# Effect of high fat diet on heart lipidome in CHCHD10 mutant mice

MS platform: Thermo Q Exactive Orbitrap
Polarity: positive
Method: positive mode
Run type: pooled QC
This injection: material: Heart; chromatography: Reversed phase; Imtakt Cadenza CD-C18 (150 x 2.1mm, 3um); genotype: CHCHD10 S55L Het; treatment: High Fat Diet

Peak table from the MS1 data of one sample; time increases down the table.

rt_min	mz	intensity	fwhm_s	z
23.76	988.8311	1.3e6	5	-
23.78	969.7260	9.0e5	5	-
23.81	768.5519	1.6e6	43	-
23.81	706.6480	1.6e6	9	1
23.81	977.7551	9.0e5	11	-
23.81	816.6743	8.1e5	5	-
23.81	737.0565	7.5e5	7	-
23.83	992.8623	8.1e6	8	1
23.83	910.7840	5.7e6	27	1
23.83	1032.8912	5.1e6	9	1
23.83	908.7683	4.3e6	13	1
23.83	953.7532	3.2e6	8	1
23.83	964.8305	3.1e6	12	1
23.83	1024.8294	2.8e6	13	1
23.83	1018.8776	2.7e6	8	1
23.83	920.8232	2.7e6	9	1
23.83	943.7122	2.0e6	7	1
23.83	894.8082	1.9e6	7	-
23.83	960.7975	1.1e6	9	-
23.83	832.8086	8.9e5	9	-
23.83	623.5030	7.2e5	7	-
23.83	761.5859	5.5e5	15	-
23.85	927.7380	6.9e6	12	1
23.85	934.7837	3.7e6	13	1
23.85	792.5524	1.2e6	19	-
23.85	838.7845	8.3e5	4	-
23.85	906.7597	7.9e5	5	-
23.87	864.7993	4.3e6	6	1
23.87	878.8127	4.3e6	8	1
23.87	547.4711	4.2e6	9	1
23.87	889.8040	2.8e6	8	-
23.87	521.4558	2.4e6	5	-
23.87	825.6899	2.4e6	8	-
23.89	549.4871	7.3e6	9	1
23.89	830.7270	2.4e6	8	-
23.89	867.6794	1.9e6	5	-
23.92	573.4869	6.9e6	12	1
23.92	768.6641	2.9e6	9	-
23.92	829.7262	2.5e6	10	-
23.94	855.7409	8.1e6	12	1
23.94	576.5054	6.2e6	10	-
23.96	939.8074	5.0e6	10	-
23.96	893.6983	4.1e6	14	1
23.96	769.6677	2.6e6	5	-
23.96	920.7190	2.4e6	16	-
24.02	919.7145	3.7e6	14	-
24.02	1033.8951	2.8e6	7	-
24.02	391.2835	8.6e5	9	-
24.05	811.6028	1.6e6	10	-
24.05	768.5527	1.6e6	9	-
24.05	954.7565	1.2e6	7	-
24.07	782.7218	5.0e6	9	1
24.07	981.8659	4.9e6	9	-
24.07	409.3822	1.2e6	8	-
24.09	1034.9079	7.5e6	8	1
24.09	1026.8453	2.9e6	10	-
24.09	894.7523	1.5e6	8	-
24.09	891.7390	1.4e6	5	-
24.09	792.5525	1.1e6	5	-
24.11	1020.8935	5.7e6	9	1
24.11	955.7691	4.7e6	8	1
24.11	965.8274	2.2e6	10	-
24.11	962.8149	2.2e6	7	1
24.11	945.7283	2.0e6	7	-
24.13	936.7985	5.0e6	17	1
24.15	913.8885	6.3e6	9	-
24.15	899.8762	4.3e6	6	-
24.17	907.8480	6.9e6	10	-
24.17	892.8288	6.8e6	10	1
24.17	570.5462	4.3e6	5	-
24.20	786.5991	8.7e6	16	1
24.20	921.7264	4.2e6	8	-
24.20	787.6658	3.2e6	9	-
24.22	604.5367	7.5e6	13	-
24.22	961.8878	6.4e6	12	-
24.22	901.6839	5.2e6	8	-
24.22	523.4717	4.6e6	10	-
24.22	895.7143	3.2e6	18	-
24.24	906.8459	7.3e6	17	-
24.30	551.5031	8.3e6	14	1
24.30	627.5340	1.7e6	8	-
24.33	853.7253	6.8e6	18	1
24.35	941.8292	5.7e6	27	-
24.37	938.8126	5.2e6	22	-
24.37	806.5685	3.8e6	6	-
24.37	1009.8963	2.7e6	5	-
24.37	787.6021	2.4e6	10	-
24.37	1028.8623	2.0e6	6	-
24.37	896.7185	1.5e6	8	-
24.39	1002.8445	8.2e6	25	1
24.39	996.8926	7.0e6	11	1
24.39	856.7739	4.8e6	6	-
24.39	810.5993	4.4e6	5	-
24.39	882.7907	3.6e6	6	-
24.39	812.6537	3.5e6	5	-
24.39	789.6178	3.5e6	22	-
24.39	871.7561	3.0e6	5	-
24.39	968.8589	2.9e6	9	-
24.39	844.7371	2.2e6	9	-
24.39	589.5184	2.1e6	8	-
24.39	959.8287	1.8e6	6	-
24.39	958.8278	1.7e6	5	-
24.41	906.7890	7.4e6	7	1
24.41	931.7708	6.9e6	9	1
24.41	940.8302	6.4e6	15	-
24.41	957.7849	6.3e6	8	-
24.41	1022.9092	5.4e6	6	-
24.41	1036.9235	5.2e6	8	1
24.41	981.8570	4.3e6	8	-
24.41	982.8776	4.0e6	10	-
24.41	932.8061	3.1e6	13	1
24.41	994.8755	2.3e6	8	-
24.41	663.4525	1.2e6	6	-
24.43	1004.8592	7.7e6	10	1
24.46	923.7445	5.0e6	5	-
24.46	880.7737	2.9e6	5	-
24.46	832.7738	2.2e6	5	-
24.46	960.8357	1.8e6	9	-
24.50	999.9124	3.2e6	20	-
24.54	936.8847	7.4e6	14	-
24.56	934.8212	7.9e6	24	1
24.56	876.6619	4.3e6	9	-
24.58	885.7876	8.2e6	11	-
24.58	859.7725	5.6e6	5	-
24.58	786.5992	5.1e6	7	1
24.58	861.7743	4.5e6	14	-
24.58	629.5494	1.6e6	15	-
24.60	908.8601	4.0e6	10	-
24.62	812.6547	6.5e6	8	-
24.62	1012.9243	6.0e6	24	1
24.62	998.9068	5.7e6	24	-
24.62	821.7404	5.0e6	6	-
24.62	894.8435	3.0e6	13	-
24.64	855.7384	6.1e6	15	1
24.64	531.4072	2.5e6	13	-
24.64	966.8467	2.3e6	19	-
24.66	924.7481	2.9e6	18	-
24.66	577.4718	2.0e6	10	-
24.68	943.8456	8.4e6	25	-
24.68	1038.9386	3.0e6	9	-
24.68	976.8294	1.7e6	11	-
24.71	933.7880	3.8e6	11	-
24.71	897.7280	2.9e6	20	1
24.71	830.7991	2.2e6	23	-
24.71	794.7220	8.3e5	8	-
24.73	959.8002	2.5e6	9	-
24.73	591.5340	2.3e6	6	-
24.73	895.7690	1.9e6	8	-
24.73	1024.9257	1.9e6	9	-
24.75	1006.8775	6.3e6	14	1
24.75	832.7741	5.0e6	9	1
24.75	962.8509	3.9e6	20	1
24.75	969.8617	1.9e6	12	-
24.75	986.8544	1.5e6	8	-
24.75	871.7571	1.1e6	5	-
24.75	388.3416	8.1e5	10	-
24.75	806.7589	7.8e5	6	-
24.75	662.9475	4.4e5	6	-
24.77	1039.9425	1.9e6	9	1
24.77	589.5544	1.8e6	10	-
24.77	535.5083	1.4e6	6	-
24.77	663.4533	7.3e5	10	-
24.79	563.5387	4.2e6	11	1
24.79	808.7722	4.0e6	8	1
24.79	587.5392	2.8e6	7	1
24.79	1033.8964	1.8e6	6	-
24.79	988.8665	1.7e6	26	-
24.79	1032.8915	1.6e6	11	-
24.79	764.5724	1.4e6	10	-
24.79	796.7362	1.3e6	11	-
24.79	792.5519	1.1e6	9	-
24.81	865.7656	7.4e5	10	-
24.84	935.7993	7.4e6	14	-
24.84	631.5644	4.5e6	10	1
24.84	968.8592	2.5e6	21	-
24.84	561.5232	2.3e6	9	1
24.84	869.7934	2.2e6	7	-
24.84	673.5890	2.2e6	6	-
24.84	537.5233	2.0e6	7	-
24.84	951.7746	2.0e6	7	1
24.85	925.7596	5.1e6	16	1
24.85	905.9087	4.4e6	12	-
24.85	905.9545	2.6e6	9	-
24.85	843.7781	2.6e6	10	-
24.85	531.4076	2.2e6	155	-
24.85	905.9803	1.7e6	9	-
24.85	629.5487	1.7e6	7	-
24.85	989.8699	1.3e6	11	-
24.87	878.8866	3.3e6	10	-
24.89	1042.9102	2.1e6	10	-
24.89	1041.9567	1.6e6	11	-
24.89	1074.8918	1.3e6	14	-
24.93	879.8906	3.2e6	11	-
24.93	1016.8948	1.5e6	7	-
24.93	989.8795	9.5e5	16	-
24.93	339.2887	5.5e5	11	-
24.96	922.8766	5.3e6	10	1
24.96	927.7665	1.3e6	15	-
24.98	936.8895	6.4e6	12	1
24.98	848.8039	7.5e5	13	1
25.00	978.8459	1.3e6	11	-
25.00	552.5064	1.3e6	7	-
25.02	1008.8911	5.9e6	15	-
25.02	970.8768	5.1e6	13	1
25.02	899.7430	2.8e6	15	1
25.02	885.7738	2.4e6	16	-
25.02	896.8115	1.6e6	10	-
25.02	391.2839	1.5e6	148	-
25.02	943.8052	1.4e6	9	-
25.02	826.7747	1.1e6	10	-
25.02	834.6002	9.5e5	4	-
25.02	891.7762	8.2e5	7	-
25.02	793.5566	7.7e5	11	-
25.04	857.7561	2.2e6	12	1
25.04	371.3575	2.2e6	6	-
25.04	768.5530	1.5e6	20	-
25.04	812.6548	1.3e6	10	1
25.04	1015.8866	1.1e6	7	-
25.04	811.6036	9.7e5	15	-
25.04	782.5675	9.6e5	11	-
25.04	897.7269	9.4e5	14	-
25.04	796.7362	9.0e5	6	-
25.04	1022.9464	8.7e5	9	-
25.04	806.5671	7.5e5	17	-
25.04	1129.0104	7.1e5	9	-
25.06	371.3153	6.1e6	185	-
25.06	1034.9076	1.9e6	13	1
25.06	917.7910	1.6e6	10	1
25.06	764.5735	1.3e6	148	-
25.06	1156.0256	8.1e5	5	-
25.06	822.7899	5.6e5	15	-
25.08	881.7574	4.6e6	13	1
25.08	1009.8947	4.3e6	16	-
25.08	692.6323	2.1e6	8	1
25.08	923.7947	2.1e6	9	-
25.08	855.7391	1.9e6	13	1
25.08	961.8210	1.7e6	10	-
25.08	671.5723	1.1e6	6	-
25.08	821.7405	1.1e6	12	-
25.08	1014.8849	9.4e5	5	-
25.08	865.7609	8.1e5	6	1
25.08	1027.9430	7.4e5	9	-
25.08	996.9304	7.1e5	8	-
25.08	1155.0230	6.7e5	6	-
25.08	987.8307	6.6e5	12	-
25.08	814.6654	5.4e5	10	-
25.10	866.8143	7.3e6	10	1
25.10	788.6150	2.8e6	23	1
25.10	808.7735	2.0e6	8	1
25.10	897.7774	1.7e6	10	-
25.10	948.7998	1.4e6	14	1
25.10	870.7522	1.3e6	32	1
25.10	600.5056	1.1e6	45	-
25.10	795.6268	8.9e5	10	-
25.10	844.7364	7.8e5	14	-
25.10	576.5056	7.2e5	8	-
25.10	923.7438	7.1e5	29	-
25.10	758.5685	6.8e5	8	-
25.10	632.5271	6.5e5	7	-
25.10	924.8415	6.4e5	25	1
25.10	1041.9577	5.9e5	5	-
25.10	769.5549	5.3e5	15	-
25.10	927.8579	4.1e5	15	-
25.12	718.6490	1.2e6	7	1
25.12	804.7807	7.9e5	8	-
25.12	797.7394	6.2e5	10	-
25.12	1181.0393	4.5e5	9	1
25.14	867.7759	5.3e6	9	1
25.14	845.7940	4.4e6	9	1
25.14	946.9156	3.1e6	8	1
25.14	908.7728	2.6e6	36	-
25.14	893.7925	2.0e6	13	1
25.14	972.9321	1.1e6	9	1
25.14	831.7999	5.3e5	9	-
25.14	1068.9850	4.6e5	8	-
25.14	635.5431	4.2e5	74	-
25.17	990.8827	4.7e6	12	1
25.17	819.7777	4.1e6	9	1
25.17	841.7606	3.0e6	9	1
25.17	963.8322	2.7e6	11	-
25.17	591.5705	2.6e6	11	1
25.17	871.8102	2.2e6	9	1
25.17	1028.9558	1.7e6	14	1
25.17	1016.8984	1.7e6	8	1
25.17	996.8915	9.3e5	16	-
25.17	664.4565	7.3e5	137	-
25.17	526.4312	4.6e5	16	-
25.17	637.5589	4.5e5	9	-
25.19	537.5233	7.5e6	9	1
25.19	1002.9406	4.5e6	11	1
25.19	1042.9705	2.0e6	11	1
25.19	920.8996	2.0e6	9	1
25.19	372.3187	1.7e6	150	-
25.19	989.8487	8.5e5	8	-
25.19	926.8540	6.7e5	12	-
25.19	979.8053	5.7e5	8	-
25.19	760.5828	5.4e5	30	-
25.19	680.4798	4.4e5	28	-
25.21	810.7899	8.4e6	8	1
25.21	937.8158	7.3e6	9	-
25.21	1016.9554	6.6e6	9	1
25.21	565.5540	2.2e6	16	1
25.21	953.7912	1.8e6	9	1
25.21	631.5650	1.5e6	8	1
25.21	787.6026	1.4e6	30	-
25.21	792.5520	1.1e6	45	-
25.21	793.7626	7.4e5	5	1
25.21	1076.9046	6.2e5	6	-
25.21	1022.9062	4.9e5	19	-
25.21	818.7943	4.9e5	11	-
25.21	970.8265	4.4e5	7	-
25.23	607.5655	3.8e6	6	1
25.23	949.8967	3.5e6	9	-
25.23	633.5810	2.7e6	8	1
25.23	927.7749	2.3e6	11	1
25.23	907.9442	1.9e6	6	-
25.23	996.7798	7.8e5	9	-
25.25	964.9213	2.6e6	9	1
25.25	580.5373	1.1e6	8	-
25.25	951.9113	1.0e6	9	1
25.25	510.5603	7.9e5	7	-
25.25	662.5713	6.6e5	8	-
25.25	997.8959	6.4e5	15	-
25.25	761.5874	5.0e5	9	-
25.25	794.5666	4.9e5	9	-
25.28	885.7847	2.4e6	9	1
25.28	662.9476	1.2e6	137	-
25.28	1044.9267	5.7e5	15	1
25.28	776.5584	4.2e5	8	-
25.28	969.8214	4.1e5	12	-
25.30	1127.0598	3.3e6	8	1
25.30	1157.0391	8.9e5	16	1
25.30	1183.0553	7.4e5	13	1
25.30	1131.0238	6.8e5	11	1
25.30	660.9522	6.6e5	126	-
25.30	695.0094	5.8e5	41	-
25.30	944.8146	5.4e5	19	-
25.30	1062.9400	3.9e5	9	-
25.30	1042.9116	3.8e5	7	-
25.30	758.2196	3.6e5	12	-
25.32	1010.9071	4.2e6	19	1
25.32	1036.9231	2.0e6	12	1
25.32	919.8059	1.4e6	8	1
25.32	850.8199	1.3e6	7	1
25.32	998.9042	1.2e6	12	1
25.32	897.8246	1.0e6	11	1
25.32	618.5128	5.0e5	138	-
25.32	836.7686	4.2e5	26	-
25.32	824.8062	4.1e5	8	-
25.34	972.8924	7.6e6	11	1
25.34	971.8369	8.2e5	11	1
25.34	923.8389	6.5e5	12	-
25.34	606.6543	5.3e5	8	-
25.34	889.8024	5.2e5	31	-
25.34	1024.9630	4.7e5	11	-
25.34	977.8456	4.5e5	8	-
25.34	936.8008	4.4e5	10	-
25.34	894.7952	3.7e5	7	-
25.37	877.7272	6.2e5	26	1
25.37	392.2873	4.2e5	126	-
25.37	898.7357	4.1e5	12	-
25.37	827.7084	3.8e5	10	-
25.37	818.7211	3.8e5	21	-
25.37	783.5712	3.6e5	15	-
25.39	675.6771	1.9e6	7	1
25.39	945.8221	1.5e6	12	1
25.39	1026.9911	7.0e5	5	1
25.39	645.6173	5.4e5	11	-
25.39	933.7859	5.2e5	11	-
25.39	735.0617	3.6e5	139	-
25.41	858.8265	2.0e6	9	1
25.41	895.8507	1.7e6	8	1
25.41	880.7454	1.2e6	45	-
25.41	668.6330	1.0e6	5	1
25.41	806.7946	9.7e5	11	1
25.41	853.7246	8.2e5	32	1
25.41	643.6014	5.1e5	8	-
25.41	673.5883	3.9e5	5	-
25.43	832.8102	2.2e6	8	1
25.43	873.8256	1.2e6	8	-
25.43	388.3418	1.1e6	165	-
25.43	925.8561	3.7e5	9	-
25.43	837.7696	3.5e5	15	-
25.46	1012.9223	3.3e6	12	1
25.46	895.8072	3.0e6	10	1
25.46	1018.9152	1.9e6	11	1
25.46	617.5858	1.4e6	11	1
25.46	921.8221	1.3e6	10	1
25.46	974.9473	1.1e6	10	1
25.46	899.8400	7.0e5	10	-
25.46	1000.9661	6.0e5	8	1
25.46	863.7874	5.4e5	21	-
25.46	738.0582	4.5e5	124	-
25.46	780.7804	3.9e5	9	-
25.46	954.8855	3.6e5	14	1
25.48	869.7917	5.5e6	8	1
25.48	563.5390	3.2e6	10	1
25.48	847.8104	2.9e6	8	1
25.48	948.9310	2.3e6	8	1
25.48	1044.9865	1.4e6	11	1
